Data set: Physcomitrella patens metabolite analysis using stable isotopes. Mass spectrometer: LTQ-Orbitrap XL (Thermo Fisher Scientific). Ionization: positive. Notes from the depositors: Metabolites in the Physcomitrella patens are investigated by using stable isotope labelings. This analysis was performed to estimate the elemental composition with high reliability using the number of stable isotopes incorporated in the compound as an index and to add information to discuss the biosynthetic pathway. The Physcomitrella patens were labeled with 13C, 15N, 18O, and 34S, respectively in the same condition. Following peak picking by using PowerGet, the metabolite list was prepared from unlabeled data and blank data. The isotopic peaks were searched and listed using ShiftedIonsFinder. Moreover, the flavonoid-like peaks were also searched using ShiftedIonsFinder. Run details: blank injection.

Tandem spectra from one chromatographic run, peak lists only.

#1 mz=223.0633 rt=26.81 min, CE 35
207.1064 ... 9999
208.0949 ... 1920
209.0515 ... 1088
183.0076 ... 335
210.1514 ... 202

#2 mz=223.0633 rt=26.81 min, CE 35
208.0800 ... 9999
182.9280 ... 1677
210.1496 ... 1141
207.2524 ... 1080

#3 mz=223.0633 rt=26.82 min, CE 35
209.1221 ... 9999
211.0366 ... 972
184.1034 ... 585
208.2576 ... 342
207.1105 ... 341

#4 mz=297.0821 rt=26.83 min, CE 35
281.1238 ... 9999
279.1219 ... 659
255.9144 ... 441

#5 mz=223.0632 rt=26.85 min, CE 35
207.0942 ... 9999
208.1637 ... 1947
209.0660 ... 986
183.0517 ... 333
210.0260 ... 218

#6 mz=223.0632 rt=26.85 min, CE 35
208.0461 ... 9999
182.9606 ... 1719
210.1062 ... 1017

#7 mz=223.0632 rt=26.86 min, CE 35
209.1138 ... 9999
211.1419 ... 1059
184.0173 ... 613
207.1656 ... 279

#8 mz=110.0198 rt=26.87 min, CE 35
66.0092 ... 9999
105.0702 ... 8068
108.1268 ... 6081

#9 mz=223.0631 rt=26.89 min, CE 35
207.1156 ... 9999
208.1392 ... 1651
209.0561 ... 1013
183.0973 ... 299

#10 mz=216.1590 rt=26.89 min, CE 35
198.2255 ... 9999
174.8660 ... 455

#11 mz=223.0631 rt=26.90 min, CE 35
208.0909 ... 9999
182.9798 ... 1697
210.0844 ... 983
207.1121 ... 704

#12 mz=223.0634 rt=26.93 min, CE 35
207.0585 ... 9999
208.1453 ... 2023
209.0871 ... 986
183.1074 ... 387
209.9831 ... 252

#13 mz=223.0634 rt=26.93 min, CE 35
208.1091 ... 9999
182.9840 ... 1666
210.0231 ... 1081

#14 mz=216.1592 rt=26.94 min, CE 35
198.2558 ... 9999
175.0695 ... 895

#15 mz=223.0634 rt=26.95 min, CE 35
209.0758 ... 9999
211.0101 ... 1098
184.0768 ... 699
207.1311 ... 330

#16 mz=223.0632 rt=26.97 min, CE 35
207.0923 ... 9999
208.0675 ... 1889
209.0674 ... 1187
182.9106 ... 344

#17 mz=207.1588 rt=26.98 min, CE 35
151.0688 ... 9999
191.0500 ... 5722
133.1217 ... 5463
145.1401 ... 3391
89.0529 ... 2400
192.0480 ... 979
189.1624 ... 713
193.1225 ... 682
101.1412 ... 300
161.0907 ... 299
119.0452 ... 207

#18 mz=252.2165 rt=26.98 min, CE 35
207.1781 ... 9999
211.0614 ... 1583
234.0777 ... 788
236.1885 ... 427
117.0407 ... 339
228.8455 ... 331

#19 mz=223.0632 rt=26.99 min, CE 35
209.0986 ... 9999
211.0007 ... 1116
184.0433 ... 492
207.1767 ... 360

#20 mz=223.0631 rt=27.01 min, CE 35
207.0661 ... 9999
208.1264 ... 1980
209.0694 ... 920
182.9892 ... 341

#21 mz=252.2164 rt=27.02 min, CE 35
207.0946 ... 9999
211.0518 ... 654
234.1487 ... 254

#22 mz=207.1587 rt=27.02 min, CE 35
151.0769 ... 9999
133.1188 ... 5649
145.0922 ... 3579
89.0624 ... 2712
191.0212 ... 1931
193.0280 ... 250
101.0302 ... 249
189.0758 ... 237
192.0715 ... 206

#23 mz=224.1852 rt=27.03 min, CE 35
208.0905 ... 9999
207.1944 ... 5263
182.9460 ... 1670
210.1073 ... 994

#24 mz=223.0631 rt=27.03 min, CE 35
209.1185 ... 9999
211.0302 ... 1067
183.9953 ... 518
207.1447 ... 331

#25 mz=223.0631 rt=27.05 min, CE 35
207.0470 ... 9999
208.1290 ... 1960
209.0888 ... 895
183.0608 ... 322
210.0345 ... 229

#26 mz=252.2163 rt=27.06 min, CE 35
207.1715 ... 9999
210.9609 ... 298

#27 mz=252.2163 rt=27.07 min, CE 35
208.2374 ... 9999
207.1462 ... 2900
235.1963 ... 2051
211.9736 ... 481
217.2388 ... 447
236.7867 ... 398
177.0694 ... 266
244.2587 ... 258
211.1912 ... 238
232.8116 ... 216
135.1117 ... 206

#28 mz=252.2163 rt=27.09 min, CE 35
207.1506 ... 9999
208.1154 ... 787
235.0234 ... 633
175.0523 ... 370
233.0922 ... 342
117.0795 ... 280
211.0644 ... 263

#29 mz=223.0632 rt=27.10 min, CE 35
207.0963 ... 9999
209.1114 ... 987

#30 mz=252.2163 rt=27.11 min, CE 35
208.1800 ... 9999
207.2369 ... 3496
235.2323 ... 3369
212.1525 ... 1019
217.0695 ... 781
211.1552 ... 770
237.0773 ... 256
209.2511 ... 241
174.9907 ... 234
230.0154 ... 233
225.0961 ... 231
